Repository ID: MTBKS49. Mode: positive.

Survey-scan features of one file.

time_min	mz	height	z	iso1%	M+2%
11.40	522.348	5.6e1	-	-	-
11.41	912.375	4.8e1	1	45	-
11.42	339.293	1.4e2	-	-	-
11.43	489.262	4.8e1	-	-	-
11.43	672.317	6.6e1	-	-	-
11.44	133.977	6.2e1	-	-	-
11.44	673.315	5.5e1	-	-	-
11.46	507.216	8.9e1	-	-	-
11.48	140.955	5.0e1	-	-	-
11.48	353.268	6.3e1	-	-	-
11.49	154.968	4.8e1	-	-	-
11.51	101.508	1.0e2	-	-	-
11.51	142.992	4.7e1	-	-	-
11.52	653.261	5.0e1	-	-	-
11.56	243.886	9.0e1	-	-	-
11.56	111.522	5.8e1	-	-	-
11.60	149.935	9.4e1	-	-	-
11.60	186.984	8.0e1	-	-	-
11.61	507.211	7.7e1	-	-	-
11.62	339.290	1.3e2	-	-	-
11.62	140.956	5.2e1	-	-	-
11.64	653.268	5.1e1	-	-	-
11.65	433.273	7.8e1	-	-	-
11.65	140.999	7.8e1	-	-	-
11.67	182.966	8.2e1	-	-	-
11.69	142.990	4.6e1	-	-	-
11.70	397.386	1.1e2	1	38	-
11.71	138.981	1.6e2	-	-	-
11.76	507.208	7.3e1	-	-	-
11.82	154.969	5.3e1	-	-	-
11.83	140.957	5.6e1	-	-	-
11.83	599.418	4.6e1	-	-	-
11.84	177.056	6.0e1	-	-	-
11.87	599.432	5.0e1	-	-	-
11.89	455.299	1.1e2	-	-	-
11.90	498.357	1.1e2	-	-	-
11.92	276.629	6.5e1	-	-	-
11.93	277.182	2.1e2	1	23	-
11.93	276.632	6.5e1	-	-	-
11.94	397.386	9.4e1	-	-	-
11.95	433.277	5.9e1	-	-	-
11.97	203.109	6.9e1	-	-	-
11.98	703.314	4.9e1	-	-	-
11.98	139.990	7.8e1	-	-	-
12.01	186.982	6.1e1	-	-	-
12.02	147.936	1.0e2	-	-	-
12.02	262.145	5.3e1	-	-	-
12.03	243.887	9.1e1	-	-	-
12.03	101.967	7.7e1	-	-	-
12.06	140.996	8.2e1	-	-	-
12.09	455.304	7.0e1	-	-	-
12.14	140.954	5.0e1	-	-	-
12.16	689.287	6.5e1	1	42	-
12.18	498.353	9.4e1	-	-	-
12.18	703.300	5.6e1	1	62	-
12.19	149.934	9.2e1	-	-	-
12.20	480.312	7.0e1	-	-	-
12.21	478.296	5.1e1	-	-	-
12.23	506.175	1.1e2	-	-	-
12.24	252.086	9.0e1	2	28	-
12.24	523.365	8.6e1	-	-	-
12.24	470.241	6.4e1	-	-	-
12.25	430.248	1.3e2	1	31	-
12.25	542.180	7.2e1	1	53	-
12.25	875.496	6.2e1	-	-	-
12.25	309.209	7.9e1	-	-	-
12.26	583.204	8.5e1	-	-	-
12.26	605.098	7.3e1	-	-	-
12.27	261.223	2.4e2	-	-	-
12.27	485.204	9.7e1	-	-	-
12.28	951.424	1.3e2	1	47	-
12.28	507.182	8.0e1	-	-	-
12.28	478.303	6.3e1	-	-	-
12.28	477.127	5.1e1	-	-	-
12.29	397.390	5.2e1	-	-	-
12.30	504.177	2.3e2	-	-	-
12.31	243.212	6.0e1	-	-	-
12.31	262.227	5.8e1	-	-	-
12.31	953.426	5.5e1	-	-	-
12.31	229.146	5.2e1	-	-	-
12.31	603.105	8.7e1	-	-	-
12.31	605.102	7.2e1	-	-	-
12.31	705.306	5.2e1	-	-	-
12.31	719.300	4.6e1	-	-	-
12.32	244.954	1.3e2	-	-	-
12.32	485.209	9.6e1	1	32	-
12.33	542.174	6.9e1	-	-	-
12.33	475.209	4.7e1	-	-	-
12.35	337.269	9.4e1	1	24	-
12.35	687.298	5.8e1	-	-	-
12.36	149.935	8.5e1	-	-	-
12.36	219.992	5.5e1	-	-	-
12.37	276.056	9.9e1	-	-	-
12.37	583.208	7.9e1	-	-	-
12.37	269.177	5.6e1	-	-	-
12.39	279.161	1.3e2	-	-	-
12.39	205.087	7.1e1	-	-	-
12.40	133.977	5.1e1	-	-	-
12.41	671.282	8.6e1	-	-	-
12.41	140.997	7.0e1	-	-	-
12.41	177.058	5.9e1	-	-	-
12.41	139.991	5.3e1	-	-	-
12.42	638.281	1.2e2	-	-	-
12.42	485.207	7.9e1	-	-	-
12.42	262.227	4.8e1	-	-	-
12.43	673.290	9.3e1	-	-	-
12.44	689.288	7.5e1	-	-	-
12.44	229.145	5.2e1	-	-	-
12.45	285.171	1.1e2	-	-	-
12.45	671.277	8.6e1	1	68	-
12.45	243.888	7.2e1	-	-	-
12.45	449.264	6.1e1	-	-	-
12.46	657.272	5.4e1	-	-	-
12.47	337.272	9.3e1	-	-	-
12.47	689.295	7.2e1	-	-	-
12.47	294.246	5.3e1	-	-	-
12.48	655.289	4.9e1	-	-	-
12.51	383.258	5.0e1	1	36	-
12.54	337.267	7.9e1	-	-	-
12.55	149.933	8.9e1	-	-	-
12.55	269.178	5.7e1	-	-	-
12.55	542.173	5.3e1	-	-	-
12.56	671.285	8.6e1	-	-	-
12.56	583.214	6.9e1	-	-	-
12.56	656.285	5.0e1	-	-	-
12.57	253.083	4.5e1	-	-	-
12.58	111.521	6.2e1	-	-	-
12.60	875.497	5.7e1	-	-	-
12.61	583.204	8.8e1	-	-	-
12.61	276.055	8.7e1	-	-	-
12.61	585.099	5.0e1	-	-	-
12.63	641.300	6.9e1	-	-	-
12.63	542.179	6.7e1	-	-	-
12.63	655.282	6.4e1	-	-	-
12.63	244.954	1.3e2	-	-	-
12.64	949.427	2.4e2	1	59	60
12.64	279.161	1.2e2	1	22	-
12.64	603.102	9.1e1	-	-	-
12.64	686.298	5.9e1	-	-	-
12.64	478.299	5.4e1	-	-	-
12.64	269.174	4.8e1	-	-	-
12.65	448.257	2.3e2	1	23	-
12.65	469.238	2.1e2	-	-	-
12.65	485.206	8.9e1	-	-	-
12.65	475.209	6.0e1	-	-	-
12.65	875.484	5.6e1	-	-	-
12.66	243.214	5.3e1	-	-	-
12.67	507.174	8.4e1	1	33	-
12.67	337.272	8.3e1	-	-	-
12.68	605.104	8.7e1	-	-	-
12.68	309.210	8.1e1	-	-	-
12.68	687.299	5.6e1	1	56	-
12.68	657.295	4.7e1	-	-	-
12.70	112.017	1.7e2	-	-	-
12.70	410.277	6.9e1	-	-	-
12.70	686.307	5.1e1	-	-	-
12.70	113.015	4.8e1	-	-	-
12.70	381.084	4.6e1	-	-	-
12.71	140.993	9.2e1	-	-	-
12.72	276.051	6.8e1	-	-	-
12.72	309.205	5.0e1	-	-	-
12.73	641.308	6.2e1	-	-	-
12.73	689.288	4.8e1	-	-	-
12.74	743.488	6.0e1	-	-	-
12.74	409.276	2.3e2	-	-	-
12.75	529.358	5.3e1	-	-	-
12.78	408.268	1.5e2	-	-	-
12.78	139.988	6.1e1	-	-	-
12.79	261.225	9.4e1	-	-	-
12.79	671.281	7.9e1	-	-	-
12.79	581.429	5.5e1	-	-	-
12.79	186.984	5.5e1	-	-	-
12.79	689.300	5.2e1	1	50	-
12.83	743.485	6.4e1	-	-	-
12.83	407.261	5.4e1	-	-	-
12.85	407.269	6.4e1	-	-	-
12.92	140.996	9.9e1	-	-	-
12.92	311.260	6.3e1	-	-	-
12.94	410.277	6.1e1	-	-	-
12.95	655.301	1.0e2	1	66	-
12.96	638.272	4.7e1	-	-	-
12.98	641.295	7.7e1	-	-	-
12.98	410.283	5.1e1	-	-	-
12.99	673.291	7.2e1	-	-	-
12.99	149.023	6.6e1	-	-	-
12.99	590.422	4.5e1	-	-	-
13.00	623.293	1.1e2	-	-	-
13.00	507.339	5.2e1	1	31	-
13.03	743.487	5.3e1	-	-	-
13.03	678.478	4.7e1	-	-	-
13.04	149.025	8.2e1	-	-	-
13.05	634.460	6.2e1	-	-	-
13.06	639.293	7.5e1	-	-	-
13.06	177.056	6.5e1	-	-	-
13.09	243.886	1.0e2	-	-	-
13.09	186.984	5.9e1	-	-	-
13.09	133.977	4.8e1	-	-	-
13.11	677.364	4.8e1	-	-	-
13.13	671.282	4.7e1	-	-	-
13.13	657.297	8.1e1	-	-	-
